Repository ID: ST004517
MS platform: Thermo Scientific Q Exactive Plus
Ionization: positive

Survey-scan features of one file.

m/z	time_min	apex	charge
113.9635	0.08	1.7e6	-
88.0756	0.22	2.1e6	-
113.9635	0.22	1.6e6	-
89.0596	0.38	3.2e6	-
89.0596	0.47	2.9e6	-
88.0756	0.47	2.1e6	-
118.0860	0.49	2.7e6	-
114.0912	0.53	2.4e6	-
226.4497	0.62	7.6e5	3
438.2074	0.62	6.8e5	2
357.1811	0.63	8.5e5	2
171.0431	0.66	3.3e6	-
165.0508	0.66	1.4e6	-
119.1177	0.66	9.0e5	-
356.9808	0.66	8.8e5	-
164.0666	0.66	8.8e5	-
469.9139	0.66	8.1e5	-
93.0428	0.66	6.7e5	-
328.9853	0.66	5.6e5	-
84.0376	0.67	4.0e6	-
91.0446	0.67	3.5e6	-
102.9701	0.67	3.4e6	-
425.9513	0.67	3.3e6	-
400.9381	0.67	3.2e6	-
91.0274	0.67	3.0e6	-
234.9609	0.67	2.9e6	-
309.9740	0.67	2.6e6	-
128.5194	0.67	2.4e6	-
136.0079	0.67	2.4e6	-
170.0459	0.67	2.4e6	-
140.0272	0.67	2.4e6	-
147.0303	0.67	2.3e6	-
280.9927	0.67	2.2e6	-
140.5258	0.67	2.2e6	-
251.1598	0.67	2.2e6	-
402.9353	0.67	2.1e6	-
142.0347	0.67	2.1e6	1
100.5475	0.67	2.1e6	-
382.9273	0.67	2.1e6	-
245.9944	0.67	2.1e6	-
270.9446	0.67	1.9e6	1
269.9482	0.67	1.8e6	-
337.9687	0.67	1.7e6	-
185.0231	0.67	1.7e6	-
124.0242	0.67	1.6e6	-
168.0503	0.67	1.6e6	-
426.9530	0.67	1.6e6	-
398.9051	0.67	1.5e6	-
355.9793	0.67	1.5e6	-
92.5221	0.67	1.5e6	-
88.9525	0.67	1.4e6	-
104.0489	0.67	1.4e6	-
353.9465	0.67	1.4e6	-
145.0343	0.67	1.4e6	-
384.9252	0.67	1.3e6	-
496.9080	0.67	1.3e6	-
187.0560	0.67	1.3e6	-
468.9132	0.67	1.2e6	-
103.5504	0.67	1.2e6	-
227.9838	0.67	1.2e6	-
119.0138	0.67	1.1e6	-
147.5159	0.67	1.1e6	-
129.9790	0.67	1.0e6	-
311.9714	0.67	1.0e6	-
427.9497	0.67	1.0e6	-
371.9569	0.67	1.0e6	-
127.0237	0.67	9.9e5	-
108.9619	0.67	9.7e5	-
106.0039	0.67	9.6e5	-
327.9847	0.67	9.4e5	-
498.9066	0.67	9.1e5	-
192.0614	0.67	8.7e5	-
410.9226	0.67	8.5e5	-
338.9700	0.67	7.6e5	-
314.9529	0.67	7.5e5	-
107.0007	0.67	7.4e5	-
357.9772	0.67	7.4e5	-
114.0216	0.67	7.4e5	-
304.9686	0.67	7.3e5	-
470.9116	0.67	6.8e5	-
296.9420	0.67	6.6e5	-
174.0245	0.67	6.6e5	-
198.0608	0.67	6.4e5	-
171.9918	0.67	5.0e5	-
101.5274	0.67	4.8e5	-
185.1030	0.67	4.5e5	-
256.0150	0.67	4.3e5	-
95.0602	0.69	2.5e6	-
149.9526	0.69	2.4e6	-
156.0139	0.69	2.3e6	-
97.9912	0.69	2.3e6	-
95.5454	0.69	1.5e6	-
232.1239	0.69	1.5e6	-
190.9790	0.69	9.9e5	-
153.9483	0.69	9.9e5	-
162.0072	0.69	9.4e5	-
192.9759	0.69	8.8e5	-
265.9297	0.69	8.2e5	-
167.9632	0.69	6.4e5	-
97.4239	0.69	4.8e5	-
161.1283	0.70	2.0e6	-
129.5760	0.70	1.5e6	-
170.0866	0.70	1.5e6	-
174.1181	0.70	1.5e6	-
204.1342	0.70	1.4e6	-
155.0855	0.70	1.1e6	-
218.1499	0.70	7.4e5	-
213.0981	0.70	7.3e5	-
128.0705	0.71	3.6e6	-
113.1072	0.71	3.3e6	-
121.0683	0.71	2.8e6	-
168.0767	0.71	2.8e6	-
148.1098	0.71	2.8e6	-
142.0861	0.71	2.6e6	-
98.0963	0.71	2.6e6	-
123.5799	0.71	2.4e6	-
105.0679	0.71	2.3e6	-
273.1441	0.71	2.3e6	-
114.5747	0.71	1.9e6	-
212.1028	0.71	1.9e6	-
85.0285	0.71	1.8e6	-
90.0625	0.71	1.7e6	-
82.0653	0.71	1.7e6	-
170.0923	0.71	1.7e6	-
241.1294	0.71	1.5e6	-
262.1397	0.71	1.2e6	-
160.0843	0.71	1.1e6	-
351.1759	0.71	9.1e5	-
123.5941	0.71	8.8e5	-
218.1025	0.71	8.1e5	-
231.0651	0.71	7.6e5	-
94.0650	0.71	4.7e5	-
185.0686	0.72	3.4e6	-
205.1546	0.72	1.3e6	-
493.2005	0.72	9.9e5	-
509.1737	0.72	9.7e5	-
369.1031	0.73	4.0e6	-
191.0765	0.73	3.1e6	-
178.0586	0.73	1.8e6	-
213.0747	0.73	1.7e6	-
194.0325	0.73	1.5e6	-
227.1150	0.73	1.3e6	-
284.1369	0.73	4.8e5	-
265.1116	0.75	3.4e6	-
223.0933	0.75	1.6e6	-
84.9113	0.75	1.5e6	-
266.1596	0.75	1.0e6	-
86.9087	0.75	6.3e5	-
206.5950	0.75	5.4e5	-
246.1811	0.76	3.7e6	-
145.0971	0.76	2.5e6	-
191.5895	0.76	1.9e6	-
466.2137	0.76	1.6e6	-
122.5863	0.76	1.3e6	-
150.0893	0.76	1.1e6	-
224.6055	0.76	1.0e6	-
187.1264	0.76	1.0e6	-
163.0712	0.76	9.6e5	-
215.6004	0.76	4.6e5	-
152.0704	0.76	4.3e5	-
201.9334	0.77	3.6e6	-
221.0767	0.77	2.4e6	-
319.1608	0.77	2.4e6	1
156.0266	0.77	2.3e6	-
155.0425	0.77	1.8e6	-
258.1447	0.77	1.3e6	-
248.0876	0.77	1.3e6	-
204.0971	0.77	1.2e6	-
113.5867	0.77	8.0e5	-
705.1838	0.77	6.7e5	-
303.1548	0.77	6.4e5	-
259.1288	0.77	5.6e5	-
143.5735	0.77	5.3e5	-
150.0759	0.77	5.2e5	-
262.1031	0.78	4.0e6	-
289.1503	0.78	3.7e6	1
255.1336	0.78	3.4e6	-
229.0219	0.78	2.9e6	-
252.1075	0.78	2.6e6	-
213.0479	0.78	2.4e6	-
114.0548	0.78	2.1e6	-
249.0452	0.78	1.9e6	-
326.0301	0.78	1.6e6	-
208.1178	0.78	1.6e6	-
98.0599	0.78	1.4e6	-
177.1000	0.78	1.4e6	-
309.1291	0.78	1.1e6	-
136.5895	0.78	9.9e5	-
241.0309	0.78	9.5e5	-
207.0973	0.78	9.3e5	-
462.1807	0.78	8.9e5	-
101.0708	0.78	8.6e5	-
234.1083	0.78	8.6e5	-
300.0587	0.78	8.5e5	-
319.1497	0.78	8.4e5	-
152.0317	0.78	8.1e5	-
317.1452	0.78	6.8e5	-
308.1336	0.78	6.6e5	-
194.1021	0.78	6.4e5	-
145.0607	0.78	5.5e5	-
